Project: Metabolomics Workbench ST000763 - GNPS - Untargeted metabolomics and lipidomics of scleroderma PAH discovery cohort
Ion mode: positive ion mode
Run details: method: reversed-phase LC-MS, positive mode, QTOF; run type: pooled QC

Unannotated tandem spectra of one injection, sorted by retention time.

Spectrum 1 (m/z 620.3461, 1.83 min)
100.1134 39
104.1071 25
184.0735 101
213.0538 115
259.0121 170
409.1192 66
457.1966 34
465.1812 798
504.2717 105
521.2474 233
521.4190 36
560.3195 81
620.3376 999

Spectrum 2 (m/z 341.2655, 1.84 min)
165.0664 49
229.0412 35
237.1978 24
281.1705 19
341.2641 999

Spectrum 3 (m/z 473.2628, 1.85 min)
59.0647 227
146.9814 82
327.2939 31
473.2686 999

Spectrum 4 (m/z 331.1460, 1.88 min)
98.9836 49
149.0155 35
150.0272 52
205.1011 153
206.0923 55
220.1259 715
223.1484 64
235.1471 999
252.9882 75
281.1152 40
313.1342 134
331.1498 178

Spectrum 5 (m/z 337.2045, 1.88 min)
124.9904 54
133.0865 74
151.0997 396
183.0006 44
185.0074 175
221.0041 48
236.1493 99
279.0880 242
279.1002 108
319.2021 999
337.2037 59

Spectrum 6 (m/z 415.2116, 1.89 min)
95.0839 59
112.9882 96
119.0863 999
184.0733 41
319.1905 431
415.2054 522

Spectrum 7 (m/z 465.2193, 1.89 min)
147.0173 151
165.0424 160
197.0719 114
209.1254 180
213.0524 467
220.1222 658
223.1523 142
235.1497 999
236.1493 85
237.1632 263
259.0132 834
281.1073 297
299.1198 215
313.1440 135
331.1436 725
387.1946 109
409.1105 140
447.1666 117

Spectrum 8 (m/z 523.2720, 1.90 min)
59.0624 49
59.0702 82
104.1074 240
105.1094 88
125.0005 311
184.0724 885
185.0767 204
505.3553 288
505.3870 144
523.2772 999

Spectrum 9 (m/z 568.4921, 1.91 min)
184.0730 119
492.3472 60
510.3558 999

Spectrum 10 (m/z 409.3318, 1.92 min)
57.0758 21
84.0823 25
151.0747 33
165.0994 280
257.2015 175
279.0300 659
326.1678 98
409.3348 999

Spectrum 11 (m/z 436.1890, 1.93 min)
82.9910 47
117.0066 307
117.0181 112
147.0229 313
165.0236 298
165.0351 66
166.0311 67
183.0416 863
228.9959 999
229.0078 882
229.9997 453
380.1061 604

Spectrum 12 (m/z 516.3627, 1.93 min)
100.1098 24
101.1159 22
104.1087 63
119.0845 17
161.0182 48
327.2865 68
333.2956 32
399.0671 25
413.2707 37
457.2857 482
459.1597 47
516.3610 999

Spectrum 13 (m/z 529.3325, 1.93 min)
104.1078 103
162.9442 22
328.1916 56
329.2083 62
330.2064 19
409.1791 35
433.2614 21
445.2023 28
473.1147 67
473.1280 43
473.1372 36
473.1508 22
489.2236 30
492.2712 30
492.3399 144
499.7937 120
512.4124 31
529.3286 999

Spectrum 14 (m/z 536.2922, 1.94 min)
117.0109 36
165.0332 108
183.0391 148
229.0015 250
281.0596 42
379.1094 122
435.1729 999
477.1906 55
491.2297 248
503.1114 57

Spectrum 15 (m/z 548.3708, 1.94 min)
104.1074 48
119.0870 302
133.0642 63
184.0748 192
263.1339 94
307.1178 32
313.1217 34
397.2005 100
411.1835 33
447.1916 41
489.2379 145
503.2504 52
530.3672 91
531.2731 947
548.3672 999

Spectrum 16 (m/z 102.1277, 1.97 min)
58.0679 84
60.0472 815
60.0834 109
74.0973 50
102.1295 999

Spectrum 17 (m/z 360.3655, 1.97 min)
91.0553 64
97.0610 53
105.0338 204
119.0855 266
156.9608 34
163.0755 999
319.1942 192
343.1555 423
360.3647 768

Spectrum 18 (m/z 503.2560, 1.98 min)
83.0517 86
88.1138 36
171.1153 25
175.0158 94
227.0442 78
257.0603 91
313.1213 557
435.1724 59
447.1955 410
503.2575 999

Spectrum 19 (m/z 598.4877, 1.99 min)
88.1126 39
104.1083 75
184.0727 222
185.0787 35
258.1090 27
371.2300 71
399.2238 25
435.2431 229
492.3474 22
493.3478 71
510.3654 186
511.3612 698
516.3584 53
538.3447 103
563.5056 42
580.3901 50
581.2321 32
598.4836 999

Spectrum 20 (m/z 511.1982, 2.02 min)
86.0975 53
104.1103 189
105.1122 36
124.9996 72
166.0600 35
184.0734 994
185.0767 227
258.1057 69
327.2959 78
328.2947 62
455.1341 683
492.3453 187
493.3517 535
511.1984 999

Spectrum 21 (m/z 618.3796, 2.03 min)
88.0768 248
88.1134 662
119.0861 282
133.0643 69
263.1271 116
307.1198 48
397.2027 158
411.1815 71
531.2738 999

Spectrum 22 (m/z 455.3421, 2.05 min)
89.0602 147
340.2081 384
401.3404 417
455.3469 999

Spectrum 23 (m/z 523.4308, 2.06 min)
59.0673 158
86.0940 95
124.9994 86
184.0779 891
185.0750 307
229.0023 39
467.1740 555
487.4216 227
505.3573 685
505.4417 173
506.2585 87
506.2734 173
523.4284 999

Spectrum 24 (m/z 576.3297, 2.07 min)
88.0768 21
88.1131 106
119.0859 285
133.0645 62
235.1486 19
263.1281 112
307.1186 33
397.2020 110
411.1822 52
433.1544 53
531.2755 622
576.3291 999

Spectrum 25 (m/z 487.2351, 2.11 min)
151.0501 38
217.0989 153
235.1080 266
281.0716 315
487.2384 999

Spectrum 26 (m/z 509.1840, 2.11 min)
141.0692 33
147.0225 24
159.0882 17
215.1339 48
223.0523 114
271.2129 49
279.1161 66
321.0341 47
323.0376 30
335.1755 93
379.0979 70
379.1076 19
380.1021 121
397.0540 26
436.1678 27
453.1252 165
492.2331 158
509.1828 999

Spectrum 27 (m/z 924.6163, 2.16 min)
195.1220 330
377.3262 647
394.3534 999
531.2750 46
924.6132 121

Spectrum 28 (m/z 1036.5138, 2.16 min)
119.0864 37
307.1184 30
397.1963 61
531.2750 999
548.3018 365
1036.5111 313

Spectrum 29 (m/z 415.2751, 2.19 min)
119.0852 37
295.1950 999
355.2191 174
415.2788 121

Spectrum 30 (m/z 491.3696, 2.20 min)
165.0369 53
183.0476 56
229.0058 62
239.1610 96
239.1729 48
275.2014 51
289.2180 105
310.1778 36
311.1829 73
323.0341 56
403.2006 41
431.1217 86
435.1597 22
435.1700 97
455.3111 66
491.3762 999

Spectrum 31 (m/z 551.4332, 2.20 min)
119.0849 190
120.0882 120
133.0658 32
134.0688 46
237.1636 46
238.1647 35
264.1318 41
295.1959 999
309.1313 69
399.2146 50
400.2115 38
414.1987 39
439.1478 39
533.2864 69
534.2859 839
551.4357 666

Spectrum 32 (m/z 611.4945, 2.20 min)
184.0684 35
295.1946 999
355.2157 39
551.4362 764
576.4778 48
594.4841 52
611.4907 44

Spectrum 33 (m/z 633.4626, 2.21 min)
100.1119 17
101.1157 9
119.0856 11
355.2849 16
377.1974 24
534.2871 34
573.2502 9
573.4128 264
616.1721 11
633.4534 999

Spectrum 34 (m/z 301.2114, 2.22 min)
180.9742 99
214.1571 18
241.0439 13
255.1091 60
284.1206 7
284.1682 56
301.2118 999

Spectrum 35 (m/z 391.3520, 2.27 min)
57.0703 35
59.0657 70
149.0226 999
167.0360 126
235.1464 77
279.1549 32
281.0973 53
283.1413 36
308.1642 43
331.1361 32
331.1591 39
391.3532 292

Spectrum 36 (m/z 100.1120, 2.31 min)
55.0575 999
83.0871 788
100.1142 701

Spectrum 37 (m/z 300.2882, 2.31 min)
58.0694 18
59.0669 36
88.1149 87
100.1087 70
100.1171 70
130.9371 27
180.9811 188
195.9862 228
226.2313 70
265.2213 284
283.1652 470
283.1972 196
300.2856 999

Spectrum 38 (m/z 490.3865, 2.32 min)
100.1138 999
125.1086 219
148.0223 159
378.0835 254
433.1507 136
434.1588 953
472.3174 852

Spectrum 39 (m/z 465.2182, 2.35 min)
119.0881 66
195.1210 67
197.0773 51
205.0917 69
207.1169 87
220.1265 474
223.1490 180
225.0640 181
235.1478 999
237.1670 112
251.1387 96
281.1037 203
299.1196 104
313.1400 128
331.1231 66
331.1464 942
361.1872 92

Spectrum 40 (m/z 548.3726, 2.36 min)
119.0854 342
133.0637 70
263.1273 90
307.1169 41
397.1999 108
411.1801 77
488.2790 44
489.2859 260
531.2754 999

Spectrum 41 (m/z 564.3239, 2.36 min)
100.1112 30
104.1049 31
143.0842 16
220.1264 109
223.1487 83
235.1482 330
237.1722 21
313.1349 42
331.1457 512
465.2056 36
465.2268 72
505.2439 95
564.3257 999

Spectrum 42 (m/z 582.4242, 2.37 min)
184.0731 116
506.3629 62
524.3720 999
582.4231 136

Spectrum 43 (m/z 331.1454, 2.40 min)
98.9854 265
149.0195 86
150.0288 87
205.0911 127
219.1178 78
220.1268 910
235.1466 999
237.1632 122
252.9967 267
263.1021 57
299.1169 122
313.1359 281
314.1440 188
331.1476 825

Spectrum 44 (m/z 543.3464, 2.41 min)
86.0974 19
104.1081 120
162.9448 26
184.0763 7
236.9787 8
316.9455 52
323.2082 14
341.2983 27
439.1736 21
447.2244 16
459.2227 32
477.2481 11
484.2592 17
503.2417 17
506.2906 28
506.3634 123
513.8033 79
543.3456 999

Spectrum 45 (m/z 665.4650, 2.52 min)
83.0866 14
100.1127 252
120.0592 15
185.0793 16
219.1794 27
317.1454 12
323.2166 12
345.3158 33
425.2829 19
446.1680 39
532.2808 16
553.2410 22
553.2581 27
555.2490 22
581.2549 17
637.3468 12
638.3054 110
665.4647 999

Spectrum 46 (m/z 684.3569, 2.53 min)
163.1071 35
220.1777 34
341.0156 84
526.1922 87
569.3691 33
569.3978 105
582.2427 99
582.2592 48
583.2424 327
638.1434 35
638.3268 131
639.3157 888
643.2765 50
643.3141 999
661.3113 35
661.3385 59

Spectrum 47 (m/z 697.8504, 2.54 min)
100.1131 37
525.1799 70
581.2449 311
582.2459 64
637.3036 999
638.3082 262
659.2881 391
697.8423 65

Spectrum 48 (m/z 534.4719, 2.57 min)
83.0854 30
100.1134 163
119.0871 286
120.0890 134
121.0894 43
133.0656 55
134.0720 26
135.0701 26
217.1221 33
236.1559 30
243.0940 61
264.1279 27
281.1405 28
377.0879 22
400.2079 78
414.1963 85
517.2209 38
534.4719 999

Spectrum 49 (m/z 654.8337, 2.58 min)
337.0238 53
393.0859 49
469.1185 32
525.1811 158
581.2438 565
582.2480 84
637.3056 999
638.3105 253

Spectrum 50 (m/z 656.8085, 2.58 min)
525.1790 51
526.1824 37
527.1857 86
581.2428 137
582.2491 96
583.2499 335
637.3062 334
638.3021 36
639.3123 999
640.3179 49
654.3330 42
656.8112 101

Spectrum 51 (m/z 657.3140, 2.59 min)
527.1906 48
528.1920 76
581.2442 90
582.2489 67
583.2502 125
584.2509 332
637.3074 203
638.3096 161
639.3185 82
640.3141 999

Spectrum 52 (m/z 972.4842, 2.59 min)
581.2437 151
637.3063 999
654.3325 273
972.4822 183

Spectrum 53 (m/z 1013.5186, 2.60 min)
100.1121 32
581.2452 128
637.3060 999
638.3116 34
654.3319 178
736.4104 863
737.4125 32
974.9240 96
1013.5209 267

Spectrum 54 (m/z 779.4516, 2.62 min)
143.1175 78
143.1545 999
659.2803 62
719.2988 183
738.2323 41
738.2607 67
762.3497 48
762.3826 82
779.4536 245

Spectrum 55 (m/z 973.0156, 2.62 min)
581.2442 110
582.2477 47
637.3061 682
638.3111 999
654.3336 182
655.3364 94

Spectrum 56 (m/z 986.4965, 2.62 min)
525.1834 49
581.2462 135
637.3057 999
638.2946 31
654.3359 196
659.2943 43
682.3640 947
986.4987 320

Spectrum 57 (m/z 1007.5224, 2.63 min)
369.2969 41
370.3035 55
581.2444 139
637.3058 999
638.3176 30
654.3345 190
659.2881 44
724.3851 682
737.2798 50
947.4630 42
947.5156 218
1007.5156 235

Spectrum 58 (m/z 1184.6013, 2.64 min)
397.2026 51
531.2756 999
548.3004 80
637.3058 150
654.3323 43
1184.6042 427

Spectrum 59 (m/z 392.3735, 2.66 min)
89.0571 22
149.0234 382
150.0291 194
151.0934 90
167.0329 56
168.0418 20
271.9430 281
279.1591 26
280.1575 26
309.1478 14
357.2890 30
392.3729 999

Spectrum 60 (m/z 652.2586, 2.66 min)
184.0748 96
635.2883 999
635.3235 104
637.3061 89

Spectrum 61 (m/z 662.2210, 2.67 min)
120.0587 14
344.3026 31
344.3160 22
442.2846 22
552.2576 218
617.1724 19
662.2248 999

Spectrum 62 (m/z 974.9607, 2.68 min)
581.2432 57
637.3015 999
654.3052 60
654.3233 30
659.2657 282
659.3003 302
974.9565 404

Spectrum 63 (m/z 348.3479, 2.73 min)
67.0578 120
83.0847 100
98.9856 390
100.1144 183
113.0590 447
133.0627 169
176.9879 341
183.0695 50
228.0147 55
239.2308 113
253.0008 407
254.9881 292
313.2731 999
331.0034 623
331.0254 200
331.2870 790
333.2079 134
348.3493 337

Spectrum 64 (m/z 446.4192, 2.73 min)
83.0867 25
100.1136 529
363.2339 105
446.4221 999

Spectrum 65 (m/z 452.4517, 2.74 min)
88.1149 97
89.0603 96
89.0721 73
100.1107 560
133.0882 149
143.1558 46
177.0969 69
195.1295 72
239.1472 999
352.1987 194
435.3632 728
435.3864 323

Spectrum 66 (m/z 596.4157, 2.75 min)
100.1134 73
111.1140 33
137.0607 196
320.1965 34
403.3572 862
427.3705 39
468.3677 79
518.3521 36
543.3388 27
543.3696 266
543.4640 71
561.4849 165
579.3989 28
579.5118 107
596.4119 999

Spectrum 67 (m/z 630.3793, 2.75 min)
100.1130 276
119.0859 217
133.0646 49
263.1280 92
307.1183 42
397.2010 135
411.1801 69
531.2744 915
630.3785 999

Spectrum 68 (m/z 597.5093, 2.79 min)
59.0638 235
137.0607 299
138.0652 121
194.0662 94
281.2499 233
317.2686 90
403.3614 275
404.3620 999
455.1243 92
455.1471 94
469.3712 146
537.2885 319
544.3710 378
561.4786 133
562.4940 322
579.5106 242
580.5020 112
597.5034 173

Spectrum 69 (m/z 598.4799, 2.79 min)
59.0628 62
133.0868 21
137.0611 22
281.2460 27
282.2490 18
327.1964 21
343.3225 16
371.2305 22
405.3626 53
538.3058 13
539.2446 17
539.2679 15
539.3121 34
545.3649 13
562.4993 26
580.4923 17
581.4648 134
598.4764 999

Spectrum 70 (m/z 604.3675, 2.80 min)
74.0977 207
88.1110 15
119.0827 10
323.2740 12
531.2718 115
531.2938 15
604.3660 999

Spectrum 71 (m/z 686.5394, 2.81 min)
88.0772 15
101.1104 14
133.0887 63
184.0720 28
343.3186 35
370.1808 74
503.3848 36
563.3392 125
566.3413 23
587.3269 104
627.3615 48
650.4312 185
651.4246 49
669.3071 37
669.3307 99
669.5034 149
669.5407 37
686.5375 999

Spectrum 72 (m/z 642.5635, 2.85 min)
89.0607 35
111.0922 49
133.0889 66
177.1132 54
245.2236 55
263.2399 85
281.2474 313
299.2579 140
299.2922 47
317.2689 249
361.2336 82
362.2353 89
415.2573 119
522.3768 39
625.2606 84
625.3046 40
625.4868 474
642.5646 999

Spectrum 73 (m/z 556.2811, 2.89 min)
159.0799 167
175.0155 47
231.0781 51
357.0684 46
373.1007 98
483.1944 93
539.2552 999
556.2833 115

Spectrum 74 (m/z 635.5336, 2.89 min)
59.0629 113
97.0700 31
337.2066 77
353.1984 45
355.2141 999
515.3383 85
553.2553 177
572.3656 32
575.1141 32
635.5321 831
